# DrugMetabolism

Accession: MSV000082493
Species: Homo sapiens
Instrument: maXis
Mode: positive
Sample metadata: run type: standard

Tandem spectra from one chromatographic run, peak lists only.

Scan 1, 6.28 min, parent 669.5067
big peaks: 284.809; 339.229; 415.217; 431.274; 507.421; 581.044; 601.491; 666.645; 667.561
mid-size peaks: 192.944; 311.297; 434.984; 509.428; 538.922

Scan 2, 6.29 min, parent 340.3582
big peaks: 340.361
mid-size peaks: 97.100; 125.135; 128.106; 184.888; 243.175; 245.850; 297.113; 304.312; 321.158; 338.349
small peaks: 96.996; 156.138; 268.255

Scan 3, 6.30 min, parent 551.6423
big peaks: 82.947; 154.058; 209.031; 239.244; 283.271; 298.348; 299.348; 313.851; 439.999; 482.001; 520.917; 533.510; 547.353; 548.629

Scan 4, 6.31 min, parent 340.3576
big peaks: 80.947; 338.343
mid-size peaks: 86.066; 99.080; 128.106; 136.051; 136.108; 140.910; 169.998; 173.172; 196.983; 211.215; 283.113; 322.316

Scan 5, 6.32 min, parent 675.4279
big peaks: 675.423
mid-size peaks: 263.991; 335.866; 340.229; 457.381; 499.273; 510.428; 527.428; 607.407; 618.600; 632.761; 672.553; 673.477; 673.517

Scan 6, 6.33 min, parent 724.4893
big peaks: 685.439; 686.437
mid-size peaks: 607.390; 663.456; 664.458
small peaks: 205.196; 222.982; 244.937; 495.266; 496.273; 551.333; 684.875; 685.336; 687.461

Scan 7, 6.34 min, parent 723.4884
big peaks: 685.433
mid-size peaks: 551.330; 607.393; 663.459; 664.461; 686.440
small peaks: 129.945; 299.126; 495.239; 495.271; 608.396; 665.462; 685.363; 687.444

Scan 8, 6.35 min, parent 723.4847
big peaks: 663.452; 685.436; 686.441
mid-size peaks: 495.268; 551.326; 607.389; 608.398; 664.457
small peaks: 439.200; 440.206; 552.336; 665.470; 687.440; 720.411

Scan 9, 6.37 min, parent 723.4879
big peaks: 685.436; 686.436
mid-size peaks: 495.266; 551.329; 607.387; 663.451; 664.457
small peaks: 327.079; 383.140; 439.203; 496.277; 552.328; 608.390; 687.441

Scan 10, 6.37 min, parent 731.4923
big peaks: 686.443; 687.443
mid-size peaks: 307.152; 685.427; 688.443; 704.453
small peaks: 101.058; 467.983; 533.292; 560.537; 564.544; 601.497; 689.020; 715.593

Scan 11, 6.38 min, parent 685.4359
big peaks: 685.436
small peaks: 665.449

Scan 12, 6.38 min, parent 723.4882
big peaks: 663.455; 685.436
mid-size peaks: 495.267; 551.328; 607.391; 664.459; 686.439
small peaks: 439.202; 496.269; 608.393; 687.441

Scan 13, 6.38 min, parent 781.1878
big peaks: 781.183
mid-size peaks: 372.100
small peaks: 114.067; 223.066; 224.069; 225.045; 282.051; 285.004; 297.088; 355.069; 361.042; 371.100; 373.104; 596.969

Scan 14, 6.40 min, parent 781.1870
big peaks: 781.187
small peaks: 124.085; 167.057; 297.077; 355.071; 356.071; 357.069; 358.071; 371.102; 372.095; 373.103; 430.094; 431.090; 447.125

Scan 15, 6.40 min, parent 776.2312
big peaks: 297.082; 355.070; 356.069; 371.101; 372.105; 373.100; 429.088
mid-size peaks: 223.063; 281.053; 299.060; 359.028; 445.118; 447.122; 503.113

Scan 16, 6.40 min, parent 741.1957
big peaks: 281.049; 299.063; 359.027; 429.088; 503.103; 685.438
mid-size peaks: 239.094; 282.056; 300.068; 301.059; 341.024; 342.022; 415.037; 505.103

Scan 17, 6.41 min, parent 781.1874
big peaks: 781.186
small peaks: 223.064; 281.055; 355.068; 356.080; 357.070; 371.102; 372.106; 373.099; 446.120; 447.121; 448.126; 504.103; 663.456

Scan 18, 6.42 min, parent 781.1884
big peaks: 781.187
mid-size peaks: 356.067
small peaks: 206.892; 223.065; 299.073; 334.835; 355.071; 358.072; 371.105; 372.106; 373.097; 374.100; 446.112; 448.125

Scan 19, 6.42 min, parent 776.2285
big peaks: 355.071; 371.104; 445.116; 446.119
mid-size peaks: 114.066; 223.068; 266.997; 281.054; 282.051; 372.105; 373.102; 429.081; 430.099; 504.110

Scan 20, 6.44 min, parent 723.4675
big peaks: 685.437
mid-size peaks: 551.330; 607.389; 663.452; 664.456; 686.440
small peaks: 383.140; 439.199; 495.267; 552.332; 608.403; 609.406; 687.437; 703.445

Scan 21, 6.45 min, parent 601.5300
big peaks: 601.523
mid-size peaks: 90.977; 199.011; 229.012; 235.085; 263.098; 279.099; 283.077; 298.819; 479.300; 487.445; 542.984; 558.504; 581.017

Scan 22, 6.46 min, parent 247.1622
big peaks: 124.087
mid-size peaks: 107.062; 148.088; 206.137; 209.095
small peaks: 125.092; 129.985; 162.908; 206.039

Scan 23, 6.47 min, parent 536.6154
big peaks: 536.614
small peaks: 80.947; 281.300; 282.279; 284.337; 299.304; 324.735; 361.872; 373.137; 440.660; 488.815; 490.807; 507.819; 534.596

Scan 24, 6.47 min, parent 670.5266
big peaks: 339.229; 507.412; 508.420; 601.481; 670.532
mid-size peaks: 140.068; 180.975; 193.982; 267.095; 359.045; 464.214; 498.375; 667.466; 667.640

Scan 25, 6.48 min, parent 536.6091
big peaks: 536.614
small peaks: 80.946; 196.868; 201.863; 281.295; 282.283; 284.332; 299.307; 361.318; 465.788; 471.804; 481.102; 489.809; 534.599

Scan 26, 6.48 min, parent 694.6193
big peaks: 694.622
mid-size peaks: 80.949; 213.992; 288.838; 304.980; 311.299; 312.238; 343.866; 549.116; 591.396; 608.679; 675.612; 676.608; 678.617

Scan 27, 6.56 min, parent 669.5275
big peaks: 669.520
mid-size peaks: 311.290; 339.225; 507.419; 508.427; 667.628
small peaks: 137.008; 191.992; 268.868; 375.090; 498.997; 666.567; 666.639; 666.999

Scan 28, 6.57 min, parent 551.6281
big peaks: 551.632
mid-size peaks: 298.347
small peaks: 80.946; 145.902; 179.090; 190.900; 217.815; 247.854; 300.355; 321.212; 383.189; 472.967; 490.498; 505.359

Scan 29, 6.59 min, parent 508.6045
big peaks: 107.982; 127.036; 165.092; 182.042; 205.961; 207.954; 228.205; 231.056; 249.066; 284.269; 353.263; 425.194; 466.942; 506.153

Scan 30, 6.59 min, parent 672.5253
big peaks: 669.517; 670.530
mid-size peaks: 80.951; 162.051; 329.837; 339.227; 341.233; 507.421; 508.410; 653.495; 655.498; 669.404; 669.459; 669.957

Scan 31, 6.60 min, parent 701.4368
big peaks: 701.430
mid-size peaks: 371.096; 373.058; 429.091; 441.234; 445.111; 507.929; 510.985; 537.308; 558.403; 644.239; 697.656; 698.604; 698.634

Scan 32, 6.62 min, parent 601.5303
big peaks: 601.527
mid-size peaks: 182.982; 190.901; 197.015; 200.909; 229.089; 280.263; 342.103; 411.138; 432.742; 451.282; 457.279; 494.089; 599.576

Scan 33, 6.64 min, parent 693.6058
big peaks: 254.820; 280.937; 299.091; 312.293; 328.899; 401.235; 439.313; 443.309; 538.270; 591.373; 675.605; 676.591; 677.545; 690.433

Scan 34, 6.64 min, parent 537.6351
big peaks: 282.280; 284.332
mid-size peaks: 186.942; 221.079; 221.116; 252.063; 299.314; 436.005; 478.952; 482.376; 489.800; 489.835; 491.811; 535.320

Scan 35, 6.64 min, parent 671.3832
big peaks: 669.525
mid-size peaks: 339.231; 507.415; 508.425
small peaks: 80.950; 180.976; 194.998; 295.113; 296.163; 554.284; 572.771; 601.276; 669.466; 669.583

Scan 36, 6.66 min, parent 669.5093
big peaks: 196.992; 213.975; 311.291; 339.229; 507.419; 508.409; 583.410; 666.631
mid-size peaks: 223.882; 312.298; 365.224; 480.897; 609.344; 652.507

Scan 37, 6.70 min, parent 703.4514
big peaks: 703.451
mid-size peaks: 216.922; 255.022; 275.034; 360.838; 371.103; 407.301; 448.751; 534.677; 534.933; 604.825; 644.017; 658.984; 701.556

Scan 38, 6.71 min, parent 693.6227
big peaks: 693.615
mid-size peaks: 675.604; 677.596
small peaks: 248.944; 337.125; 350.982; 382.177; 517.865; 524.940; 560.529; 572.754; 616.486; 676.624; 690.390

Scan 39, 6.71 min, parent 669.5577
big peaks: 190.903; 217.077; 245.955; 315.192; 325.005; 339.232; 507.416; 601.489; 609.128; 651.509; 651.549; 653.492; 654.477; 666.635

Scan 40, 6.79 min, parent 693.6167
big peaks: 693.619
mid-size peaks: 184.824; 190.902; 311.298; 675.604
small peaks: 98.922; 188.037; 361.003; 391.302; 439.314; 524.185; 524.229; 595.408; 676.606

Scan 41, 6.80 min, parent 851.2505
big peaks: 355.072; 371.103
mid-size peaks: 223.065; 225.053; 266.998; 281.055; 299.059; 356.073; 357.065; 372.107; 373.100; 429.090; 431.086; 445.123

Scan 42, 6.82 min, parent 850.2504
big peaks: 355.072; 371.103; 429.089; 430.089
mid-size peaks: 207.034; 223.062; 266.996; 281.054; 299.061; 356.074; 359.026; 372.103; 445.119; 446.120

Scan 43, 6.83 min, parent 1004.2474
big peaks: 446.130; 980.674; 1004.238
mid-size peaks: 75.042; 167.925; 210.949; 225.067; 266.997; 340.978; 361.020; 372.091; 402.821; 430.165; 445.143

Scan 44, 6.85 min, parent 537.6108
big peaks: 537.619
mid-size peaks: 282.280
small peaks: 80.948; 90.975; 208.894; 250.823; 256.267; 299.307; 309.216; 363.791; 471.803; 523.426; 534.601; 535.601

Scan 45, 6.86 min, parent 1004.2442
big peaks: 1004.236
mid-size peaks: 163.070; 300.062; 355.056; 356.071; 357.063; 430.087; 431.071; 447.127; 448.133; 548.824; 678.965; 730.733; 1000.273

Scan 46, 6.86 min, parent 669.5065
big peaks: 148.114; 285.925; 311.294; 312.296; 339.232; 507.411; 667.642
mid-size peaks: 86.089; 322.808; 342.786; 452.311; 584.417; 653.512; 654.963

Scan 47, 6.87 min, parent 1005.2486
big peaks: 1003.242; 1005.250
mid-size peaks: 173.219; 227.063; 229.889; 299.062; 302.055; 316.998; 374.046; 584.469; 661.850; 869.721; 947.023; 1002.977

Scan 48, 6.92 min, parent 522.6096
big peaks: 82.944; 148.981; 149.061; 186.996; 207.065; 210.031; 226.007; 238.854; 254.069; 298.803; 317.095; 326.979; 330.866; 341.098

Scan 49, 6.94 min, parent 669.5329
big peaks: 669.524
mid-size peaks: 339.235; 507.414; 508.417; 666.645
small peaks: 123.077; 229.006; 294.955; 332.877; 340.222; 381.156; 501.104; 567.367; 667.627

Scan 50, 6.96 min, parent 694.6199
big peaks: 694.614
mid-size peaks: 294.954; 375.246; 675.601
small peaks: 158.969; 268.121; 354.795; 379.889; 437.190; 441.310; 497.016; 527.494; 636.346; 677.600

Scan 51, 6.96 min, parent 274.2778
big peaks: 274.281
mid-size peaks: 107.967; 188.026; 235.134; 268.192
small peaks: 80.945; 88.074; 90.976; 148.933; 176.958; 237.927

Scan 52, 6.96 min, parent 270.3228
big peaks: 83.021; 156.961; 189.111; 200.859; 210.984; 219.169

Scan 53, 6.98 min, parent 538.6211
big peaks: 536.613
mid-size peaks: 538.621

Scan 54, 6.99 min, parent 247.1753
big peaks: 124.086
mid-size peaks: 125.090; 138.983; 184.959; 189.112; 207.140; 229.199
small peaks: 206.143; 240.872

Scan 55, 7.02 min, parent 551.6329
big peaks: 551.634
small peaks: 180.925; 206.892; 218.918; 223.893; 298.347; 313.125; 381.195; 381.802; 433.373; 483.850; 510.904; 548.536; 548.618

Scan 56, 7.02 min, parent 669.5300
big peaks: 669.525
mid-size peaks: 80.947; 339.222; 507.422
small peaks: 198.997; 294.941; 301.960; 388.900; 439.212; 508.414; 611.481; 651.518; 667.166; 667.656

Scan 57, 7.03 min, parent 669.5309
big peaks: 339.229; 507.432; 508.414; 655.513; 666.645
mid-size peaks: 311.288; 312.297; 376.712; 377.705; 386.845; 396.820; 499.971; 583.303; 583.414

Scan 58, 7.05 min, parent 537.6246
big peaks: 254.829; 283.287; 284.335; 363.786; 535.596
mid-size peaks: 82.944; 189.051; 208.885; 282.276; 289.106; 299.303; 351.144; 409.734; 471.788

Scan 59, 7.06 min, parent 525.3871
big peaks: 522.598; 523.602
mid-size peaks: 196.866; 439.319; 507.416
small peaks: 166.981; 182.885; 206.903; 357.080; 361.750; 363.009; 413.946; 441.330; 510.518

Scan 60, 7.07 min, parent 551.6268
big peaks: 551.633
mid-size peaks: 298.346
small peaks: 217.067; 229.217; 283.292; 296.332; 311.857; 311.935; 371.086; 381.086; 407.104; 419.006; 548.532; 549.615

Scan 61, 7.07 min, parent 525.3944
big peaks: 522.604; 523.602; 525.391
mid-size peaks: 437.205; 503.011
small peaks: 119.970; 144.999; 151.041; 185.899; 233.018; 352.955; 409.087; 442.964; 523.294

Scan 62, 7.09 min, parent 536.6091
big peaks: 536.614
small peaks: 80.948; 153.030; 177.064; 223.889; 282.280; 284.335; 288.953; 471.800; 477.200; 489.808; 534.366; 534.508; 534.600

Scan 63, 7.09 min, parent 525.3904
big peaks: 522.598; 523.597
mid-size peaks: 216.922; 523.471; 525.387
small peaks: 80.948; 90.974; 198.861; 236.998; 270.319; 284.919; 340.128; 445.189; 509.399

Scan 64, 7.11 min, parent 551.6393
big peaks: 80.948; 107.968; 216.921; 298.339; 299.354; 323.814; 438.832; 470.974; 485.448; 488.521; 493.368; 533.529
mid-size peaks: 319.193; 548.612

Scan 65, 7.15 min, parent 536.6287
big peaks: 80.945; 82.946; 90.976; 272.202; 283.250; 284.333; 285.333; 296.327; 401.762; 475.305; 478.019; 489.806; 533.390; 533.492

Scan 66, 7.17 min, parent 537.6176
big peaks: 537.616
small peaks: 148.938; 198.858; 216.925; 231.010; 282.285; 285.333; 299.308; 300.826; 318.791; 363.803; 506.792; 534.602; 535.585

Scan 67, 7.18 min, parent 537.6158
big peaks: 537.616
small peaks: 82.944; 208.892; 232.181; 260.819; 264.852; 282.284; 282.313; 284.329; 408.776; 489.802; 518.862; 534.600; 535.596

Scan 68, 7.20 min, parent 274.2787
big peaks: 274.275
mid-size peaks: 80.947; 82.944; 256.267
small peaks: 90.975; 129.971; 215.141; 216.920; 222.980; 254.948; 257.810

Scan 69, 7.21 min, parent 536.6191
big peaks: 536.613
small peaks: 82.945; 190.074; 206.896; 240.974; 281.291; 282.274; 283.285; 284.331; 285.337; 299.304; 470.469; 489.801; 534.599

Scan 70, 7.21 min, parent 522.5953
big peaks: 522.599
small peaks: 82.943; 132.989; 170.012; 226.958; 265.188; 298.352; 299.343; 307.959; 354.966; 391.006; 502.015; 507.425; 520.360

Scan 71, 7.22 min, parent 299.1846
big peaks: 299.186
mid-size peaks: 126.032; 160.912; 185.041; 214.891; 237.054; 241.110; 253.173; 285.133
small peaks: 87.976; 90.976; 162.996; 210.868; 259.130

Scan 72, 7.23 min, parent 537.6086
big peaks: 80.947; 236.944; 252.982; 259.091; 281.295; 282.290; 284.328; 363.790; 453.781; 455.414; 489.820; 534.596; 535.606; 535.784

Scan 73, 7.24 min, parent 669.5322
big peaks: 669.524
mid-size peaks: 311.301; 339.233; 507.413
small peaks: 294.934; 311.128; 454.782; 472.984; 475.848; 583.406; 631.868; 666.452; 666.642; 667.503

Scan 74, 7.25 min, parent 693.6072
big peaks: 693.613
mid-size peaks: 90.979; 260.819; 361.956; 437.198; 439.007; 439.324; 499.816; 553.110; 574.550; 600.967; 675.603; 676.605; 678.581

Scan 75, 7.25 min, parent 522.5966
big peaks: 522.601
small peaks: 80.946; 107.968; 198.059; 203.064; 260.820; 262.003; 323.117; 463.397; 480.794; 480.989; 507.425; 508.417; 520.571

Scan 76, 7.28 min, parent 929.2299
big peaks: 929.223
mid-size peaks: 206.896
small peaks: 269.871; 274.888; 305.926; 356.063; 373.092; 386.993; 432.087; 447.135; 492.831; 723.100; 805.928; 810.669

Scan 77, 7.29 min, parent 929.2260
big peaks: 929.223
mid-size peaks: 243.938; 299.052; 308.121; 361.035; 371.092; 373.131; 427.836; 474.948; 510.152; 634.171; 668.644; 925.476; 927.028

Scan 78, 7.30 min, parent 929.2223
big peaks: 929.225
small peaks: 226.953; 305.906; 356.068; 357.069; 358.964; 371.103; 410.821; 431.093; 521.842; 678.255; 678.749; 886.520; 891.766

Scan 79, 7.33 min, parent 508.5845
big peaks: 508.582
small peaks: 120.006; 205.038; 210.890; 216.923; 228.832; 283.269; 284.334; 420.972; 465.795; 469.798; 505.835; 506.302; 506.477

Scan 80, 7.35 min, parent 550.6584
big peaks: 298.351; 299.351
mid-size peaks: 107.966; 187.099; 197.065; 264.855; 323.153; 359.858; 380.935; 390.740; 412.054; 425.789; 440.383; 492.929

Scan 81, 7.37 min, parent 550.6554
big peaks: 298.346
mid-size peaks: 90.975; 115.959; 175.944; 211.033; 216.915; 218.918; 221.254; 226.950; 242.856; 268.261; 299.350; 357.854; 530.373

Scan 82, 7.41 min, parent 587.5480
big peaks: 585.448; 587.556
mid-size peaks: 184.889; 200.947; 216.933; 218.916; 226.953; 249.912; 352.914; 383.000; 453.872; 547.020; 585.569
small peaks: 90.979

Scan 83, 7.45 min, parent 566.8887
big peaks: 226.952; 362.929
mid-size peaks: 90.977; 158.963; 268.149; 282.289; 294.933; 300.126
small peaks: 215.059; 226.884; 300.323; 430.905; 431.957; 543.331

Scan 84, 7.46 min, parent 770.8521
big peaks: 158.966; 226.952; 362.932; 430.911
mid-size peaks: 133.088; 155.046; 222.890; 381.153; 399.889; 498.875; 499.903; 566.897; 567.886; 736.418

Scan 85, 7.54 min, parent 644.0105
big peaks: 644.010
mid-size peaks: 265.309; 283.917; 333.826; 486.978; 531.880; 640.114
small peaks: 110.070; 212.965; 214.915; 260.943; 288.835; 430.046; 613.408
